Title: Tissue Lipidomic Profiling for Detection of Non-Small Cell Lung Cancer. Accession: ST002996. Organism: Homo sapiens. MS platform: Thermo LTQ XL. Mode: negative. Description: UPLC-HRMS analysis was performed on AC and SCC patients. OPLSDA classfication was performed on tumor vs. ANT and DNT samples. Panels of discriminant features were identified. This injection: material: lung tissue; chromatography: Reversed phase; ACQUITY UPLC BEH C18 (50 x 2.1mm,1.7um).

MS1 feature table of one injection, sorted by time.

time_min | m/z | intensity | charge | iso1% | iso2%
2.35 | 134.893 | 1.3e5 | - | - | -
2.35 | 699.324 | 9.3e4 | - | - | -
2.35 | 935.547 | 7.8e4 | - | - | -
2.35 | 425.081 | 7.4e4 | - | - | -
2.35 | 877.564 | 7.0e4 | - | - | -
2.37 | 787.511 | 3.2e5 | - | - | -
2.37 | 655.422 | 2.0e5 | - | - | -
2.37 | 416.317 | 1.5e5 | - | - | -
2.37 | 994.591 | 1.5e5 | 1 | 69 | -
2.37 | 498.312 | 1.3e5 | - | - | -
2.37 | 209.066 | 1.1e5 | - | - | -
2.37 | 609.367 | 9.7e4 | - | - | -
2.37 | 225.078 | 7.9e4 | - | - | -
2.37 | 239.057 | 7.4e4 | - | - | -
2.37 | 850.484 | 7.4e4 | - | - | -
2.39 | 454.322 | 5.5e5 | - | - | -
2.39 | 499.308 | 4.6e5 | 1 | 33 | -
2.39 | 723.597 | 3.3e5 | 1 | 42 | -
2.39 | 457.298 | 2.6e5 | - | - | -
2.39 | 546.370 | 2.5e5 | - | - | -
2.39 | 569.353 | 1.5e5 | - | - | -
2.39 | 636.384 | 1.4e5 | - | - | -
2.39 | 641.108 | 1.2e5 | - | - | -
2.39 | 463.310 | 1.1e5 | - | - | -
2.39 | 362.715 | 9.4e4 | - | - | -
2.39 | 763.497 | 8.4e4 | - | - | -
2.41 | 860.566 | 3.7e5 | 1 | 48 | -
2.41 | 517.354 | 1.6e5 | - | - | -
2.41 | 222.042 | 1.2e5 | - | - | -
2.41 | 621.395 | 8.2e4 | - | - | -
2.41 | 882.552 | 6.1e4 | - | - | -
2.43 | 439.322 | 7.1e4 | - | - | -
2.43 | 202.061 | 6.4e4 | - | - | -
2.45 | 318.244 | 7.9e5 | 1 | 26 | -
2.45 | 840.478 | 3.0e5 | 1 | 53 | -
2.45 | 747.502 | 9.1e4 | - | - | -
2.45 | 185.082 | 6.7e4 | - | - | -
2.47 | 567.358 | 4.7e5 | - | - | -
2.47 | 876.562 | 1.2e5 | - | - | -
2.47 | 624.405 | 1.1e5 | - | - | -
2.47 | 826.463 | 7.2e4 | - | - | -
2.47 | 237.041 | 6.8e4 | - | - | -
2.47 | 448.344 | 6.5e4 | - | - | -
2.47 | 699.326 | 6.2e4 | - | - | -
2.47 | 136.003 | 5.2e4 | - | - | -
2.49 | 334.275 | 2.1e5 | - | - | -
2.49 | 196.910 | 7.8e4 | - | - | -
2.49 | 269.212 | 7.1e4 | - | - | -
2.51 | 832.535 | 8.3e5 | 1 | 48 | -
2.51 | 659.293 | 1.6e5 | 1 | 46 | -
2.53 | 645.374 | 8.3e5 | 1 | 43 | -
2.53 | 226.801 | 6.1e5 | - | - | -
2.53 | 620.393 | 1.7e5 | - | - | -
2.53 | 687.384 | 7.5e4 | - | - | -
2.55 | 495.315 | 4.2e5 | 1 | 32 | -
2.55 | 467.322 | 2.5e5 | 1 | 39 | -
2.55 | 225.222 | 1.2e5 | - | - | -
2.55 | 118.028 | 8.1e4 | - | - | -
2.55 | 143.070 | 6.7e4 | - | - | -
2.55 | 593.372 | 6.6e4 | - | - | -
2.55 | 820.515 | 5.8e4 | - | - | -
2.56 | 865.509 | 2.0e5 | - | - | -
2.56 | 150.019 | 6.2e4 | - | - | -
2.56 | 623.405 | 5.5e4 | - | - | -
2.56 | 229.025 | 5.3e4 | - | - | -
2.58 | 561.380 | 2.4e5 | 1 | 42 | -
2.58 | 407.328 | 2.1e5 | - | - | -
2.58 | 408.312 | 1.9e5 | - | - | -
2.58 | 843.559 | 1.3e5 | - | - | -
2.58 | 918.575 | 1.2e5 | - | - | -
2.58 | 909.535 | 1.2e5 | - | - | -
2.58 | 868.509 | 9.3e4 | 1 | 54 | -
2.58 | 903.581 | 6.3e4 | - | - | -
2.60 | 446.331 | 1.5e5 | - | - | -
2.60 | 889.509 | 1.2e5 | - | - | -
2.60 | 472.347 | 8.5e4 | - | - | -
2.60 | 195.030 | 7.8e4 | - | - | -
2.60 | 176.961 | 6.9e4 | - | - | -
2.60 | 208.026 | 6.0e4 | - | - | -
2.62 | 404.317 | 7.8e5 | 1 | 28 | -
2.62 | 543.381 | 3.1e5 | 1 | 32 | -
2.62 | 671.390 | 2.0e5 | 1 | 37 | -
2.62 | 144.044 | 1.1e5 | - | - | -
2.62 | 118.050 | 6.7e4 | - | - | -
2.62 | 183.075 | 6.2e4 | - | - | -
2.64 | 858.551 | 4.6e5 | 1 | 46 | -
2.64 | 163.907 | 2.2e5 | - | - | -
2.64 | 169.015 | 9.0e4 | - | - | -
2.64 | 191.107 | 8.8e4 | - | - | -
2.64 | 847.501 | 6.9e4 | - | - | -
2.64 | 171.055 | 6.8e4 | - | - | -
2.64 | 112.988 | 6.0e4 | - | - | -
2.64 | 481.314 | 5.4e4 | - | - | -
2.66 | 902.578 | 1.6e5 | - | - | -
2.66 | 744.483 | 1.4e5 | 1 | 42 | -
2.66 | 165.905 | 1.2e5 | - | - | -
2.66 | 158.071 | 7.9e4 | - | - | -
2.66 | 179.035 | 5.4e4 | - | - | -
2.68 | 900.563 | 2.4e5 | 1 | 54 | -
2.68 | 873.514 | 1.0e5 | - | - | -
2.68 | 189.030 | 6.6e4 | - | - | -
2.68 | 201.077 | 6.1e4 | - | - | -
2.68 | 402.302 | 5.8e4 | - | - | -
2.70 | 700.416 | 4.1e5 | - | - | -
2.70 | 893.539 | 1.4e5 | 1 | 47 | -
2.70 | 239.238 | 1.3e5 | - | - | -
2.70 | 606.379 | 9.3e4 | - | - | -
2.70 | 518.362 | 9.0e4 | - | - | -
2.70 | 264.233 | 8.3e4 | - | - | -
2.70 | 476.341 | 6.3e4 | - | - | -
2.70 | 539.326 | 6.2e4 | - | - | -
2.70 | 684.385 | 5.6e4 | - | - | -
2.72 | 617.342 | 6.0e5 | 1 | 34 | -
2.72 | 492.346 | 2.9e5 | - | - | -
2.72 | 280.264 | 1.5e5 | - | - | -
2.72 | 884.503 | 1.1e5 | - | - | -
2.72 | 219.041 | 8.1e4 | - | - | -
2.72 | 841.544 | 7.9e4 | - | - | -
2.72 | 126.018 | 6.1e4 | - | - | -
2.72 | 297.243 | 5.5e4 | - | - | -
2.74 | 746.498 | 2.6e5 | - | - | -
2.74 | 649.419 | 1.9e5 | 1 | 35 | -
2.74 | 818.519 | 1.3e5 | 1 | 67 | -
2.74 | 714.335 | 8.3e4 | - | - | -
2.74 | 210.078 | 6.1e4 | - | - | -
2.74 | 935.546 | 5.6e4 | - | - | -
2.76 | 701.420 | 1.2e5 | - | - | -
2.76 | 849.514 | 1.0e5 | - | - | -
2.76 | 885.570 | 9.6e4 | - | - | -
2.76 | 134.046 | 6.7e4 | - | - | -
2.76 | 800.509 | 5.2e4 | - | - | -
2.80 | 376.286 | 2.8e5 | 1 | 26 | -
2.80 | 730.504 | 2.0e5 | 1 | 41 | -
2.80 | 586.423 | 9.2e4 | - | - | -
2.82 | 580.362 | 2.4e5 | 1 | 37 | -
2.82 | 866.511 | 1.1e5 | - | - | -
2.82 | 236.028 | 9.1e4 | - | - | -
2.82 | 643.359 | 8.8e4 | - | - | -
2.82 | 548.372 | 8.4e4 | - | - | -
2.82 | 139.050 | 5.6e4 | - | - | -
2.82 | 209.082 | 5.2e4 | - | - | -
2.84 | 522.357 | 1.0e5 | - | - | -
2.84 | 607.385 | 7.9e4 | - | - | -
2.84 | 553.341 | 7.9e4 | - | - | -
2.84 | 868.511 | 7.5e4 | - | - | -
2.84 | 859.516 | 6.6e4 | - | - | -
2.86 | 591.391 | 3.3e5 | - | - | -
2.86 | 622.372 | 2.4e5 | 1 | 46 | -
2.86 | 813.512 | 2.3e5 | - | - | -
2.86 | 211.206 | 1.2e5 | - | - | -
2.86 | 130.050 | 6.6e4 | - | - | -
2.86 | 168.042 | 5.9e4 | - | - | -
2.86 | 211.025 | 5.4e4 | - | - | -
2.88 | 134.035 | 3.8e5 | - | - | -
2.88 | 911.570 | 1.3e5 | 1 | 69 | -
2.88 | 207.050 | 1.2e5 | - | - | -
2.88 | 166.040 | 1.0e5 | - | - | -
2.88 | 872.531 | 7.6e4 | - | - | -
2.88 | 595.353 | 7.5e4 | - | - | -
2.88 | 327.291 | 6.4e4 | - | - | -
2.88 | 289.073 | 6.1e4 | - | - | -
2.88 | 221.082 | 5.8e4 | - | - | -
2.88 | 218.047 | 5.7e4 | - | - | -
2.90 | 169.086 | 8.4e4 | - | - | -
2.90 | 175.025 | 6.5e4 | - | - | -
2.90 | 205.051 | 5.5e4 | - | - | -
2.91 | 431.248 | 2.5e5 | 1 | 36 | -
2.91 | 489.253 | 1.8e5 | 1 | 35 | -
2.91 | 592.395 | 1.3e5 | - | - | -
2.91 | 891.521 | 1.2e5 | - | - | -
2.91 | 559.217 | 9.6e4 | - | - | -
2.91 | 867.560 | 8.7e4 | - | - | -
2.93 | 130.040 | 4.4e5 | - | - | -
2.93 | 104.024 | 1.2e5 | - | - | -
2.95 | 109.039 | 3.6e5 | - | - | -
2.95 | 255.844 | 1.6e5 | - | - | -
2.95 | 456.105 | 1.1e5 | - | - | -
2.95 | 419.248 | 8.0e4 | - | - | -
2.95 | 495.343 | 7.7e4 | - | - | -
2.97 | 913.584 | 3.8e5 | 1 | 61 | -
2.97 | 144.056 | 2.8e5 | - | - | -
2.97 | 120.055 | 1.7e5 | - | - | -
2.97 | 112.988 | 6.3e4 | - | - | -
2.97 | 856.499 | 5.8e4 | - | - | -
2.97 | 208.026 | 5.7e4 | - | - | -
2.97 | 348.958 | 5.7e4 | - | - | -
2.97 | 198.078 | 5.6e4 | - | - | -
2.99 | 808.536 | 1.0e5 | - | - | -
2.99 | 257.842 | 7.8e4 | - | - | -
2.99 | 196.984 | 7.4e4 | - | - | -
2.99 | 223.798 | 6.0e4 | - | - | -
2.99 | 149.023 | 5.8e4 | - | - | -
2.99 | 126.018 | 5.6e4 | - | - | -
3.01 | 699.385 | 3.8e5 | 1 | 35 | -
3.01 | 792.540 | 8.0e4 | - | - | -
3.01 | 112.980 | 7.9e4 | - | - | -
3.03 | 432.312 | 7.1e5 | - | - | -
3.03 | 116.024 | 5.3e5 | - | - | -
3.03 | 117.019 | 9.8e4 | - | - | -
3.03 | 847.498 | 7.6e4 | - | - | -
